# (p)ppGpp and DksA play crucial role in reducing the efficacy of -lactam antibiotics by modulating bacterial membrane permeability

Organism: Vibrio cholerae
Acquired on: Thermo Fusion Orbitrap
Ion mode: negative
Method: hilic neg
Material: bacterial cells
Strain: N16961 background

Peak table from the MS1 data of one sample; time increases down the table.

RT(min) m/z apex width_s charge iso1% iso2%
7.12 134.9444 8.4e3 35 - - -
7.12 430.8548 8.4e3 44 - - -
7.12 760.7435 8.4e3 7 - - -
7.12 468.8284 8.2e3 7 - - -
7.12 494.8535 7.2e3 7 - - -
7.12 762.7416 7.1e3 7 - - -
7.12 580.8214 6.8e3 7 - - -
7.12 396.8764 6.7e3 7 - - -
7.12 744.7745 5.3e3 11 - - -
7.15 156.9669 5.7e4 11 - - -
7.15 157.0156 4.7e4 11 - - -
7.15 119.0168 3.7e4 9 - - -
7.15 157.0086 3.4e4 11 - - -
7.15 157.0115 3.0e4 9 - - -
7.15 156.9703 2.0e4 7 - - -
7.15 157.0135 1.6e4 11 - - -
7.15 282.9033 1.2e4 7 - - -
7.15 143.9704 1.2e4 7 - - -
7.15 221.0308 1.1e4 7 - - -
7.15 256.9473 1.1e4 7 - - -
7.15 314.9307 1.1e4 7 - - -
7.15 157.1062 7.9e3 7 - - -
7.15 142.9543 7.0e3 7 - - -
7.15 167.0714 5.1e3 7 - - -
7.17 532.9251 4.0e4 5 - - -
7.20 346.9741 4.7e4 7 - - -
7.23 227.0049 5.5e4 14 - - -
7.23 178.9726 4.8e4 14 - - -
7.23 171.0275 2.6e4 23 - - -
7.23 157.1231 2.2e4 14 - - -
7.23 238.9682 1.8e4 12 - - -
7.26 364.9609 3.8e4 20 - - -
7.26 102.9566 3.0e4 25 - - -
7.26 402.9746 2.8e4 23 - - -
7.29 198.9755 3.6e4 23 - - -
7.29 688.9736 2.5e4 18 - - -
7.29 468.9464 2.5e4 7 - - -
7.29 314.9690 2.4e4 23 - - -
7.29 430.9691 2.3e4 18 - - -
7.29 266.9631 2.0e4 21 - - -
7.29 200.9726 1.6e4 21 - - -
7.29 587.4763 1.4e4 14 - - -
7.32 282.9579 5.7e4 21 - - -
7.32 702.9711 5.3e4 12 - - -
7.32 567.9860 4.4e4 14 - - -
7.32 885.9658 4.3e4 14 - - -
7.32 830.9487 4.1e4 18 - - -
7.32 866.9772 3.5e4 12 - - -
7.32 166.9937 3.5e4 23 - - -
7.32 796.9579 3.3e4 18 - - -
7.32 579.9663 3.2e4 18 - - -
7.32 884.9571 3.1e4 16 - - -
7.32 643.9844 2.7e4 16 - - -
7.32 632.9523 2.7e4 18 - - -
7.32 606.9708 2.7e4 18 - - -
7.32 682.9741 2.6e4 18 - - -
7.32 755.9538 2.4e4 9 - - -
7.32 639.9565 2.3e4 12 - - -
7.32 826.4780 2.2e4 11 - - -
7.32 966.9602 2.1e4 18 - - -
7.32 729.9755 2.1e4 18 - - -
7.32 598.9552 2.0e4 12 - - -
7.32 126.9835 1.8e4 21 - - -
7.32 845.4658 1.7e4 9 2 166 -
7.32 484.9774 1.6e4 23 - - -
7.32 445.9887 1.5e4 18 - - -
7.32 802.9533 1.4e4 9 - - -
7.38 194.9887 5.4e4 20 - - -
7.38 141.4619 5.3e4 18 - - -
7.38 803.9631 4.8e4 16 - - -
7.38 773.4953 4.2e4 11 - - -
7.38 620.9682 4.1e4 16 - - -
7.38 577.0100 4.1e4 18 - - -
7.38 260.9761 3.5e4 18 - - -
7.38 833.4857 3.4e4 12 - - -
7.38 912.9521 3.1e4 16 - - -
7.38 764.9774 2.6e4 16 - - -
7.38 685.9759 2.5e4 14 - - -
7.38 915.4883 2.4e4 11 - - -
7.38 600.9705 2.4e4 20 - - -
7.38 676.9934 2.2e4 12 - - -
7.38 628.9660 1.8e4 18 - - -
7.38 222.1365 1.8e4 16 - - -
7.38 546.9626 1.8e4 18 - - -
7.38 534.4942 1.8e4 14 - - -
7.38 919.9594 1.6e4 11 - - -
7.38 804.4652 1.5e4 11 - - -
7.41 594.9900 5.2e4 18 - - -
7.41 784.9752 5.1e4 14 - - -
7.41 669.4792 4.9e4 16 2 56 -
7.41 913.0400 4.5e4 9 - - -
7.41 661.9699 4.3e4 18 - - -
7.41 710.4810 4.2e4 16 - - -
7.41 967.9691 3.7e4 11 - - -
7.41 225.1109 3.7e4 21 - - -
7.41 575.4960 3.7e4 12 - - -
7.41 792.4841 3.4e4 14 - - -
7.41 831.0360 3.1e4 12 - - -
7.41 879.5470 3.0e4 11 - - -
7.41 721.9599 2.7e4 12 - - -
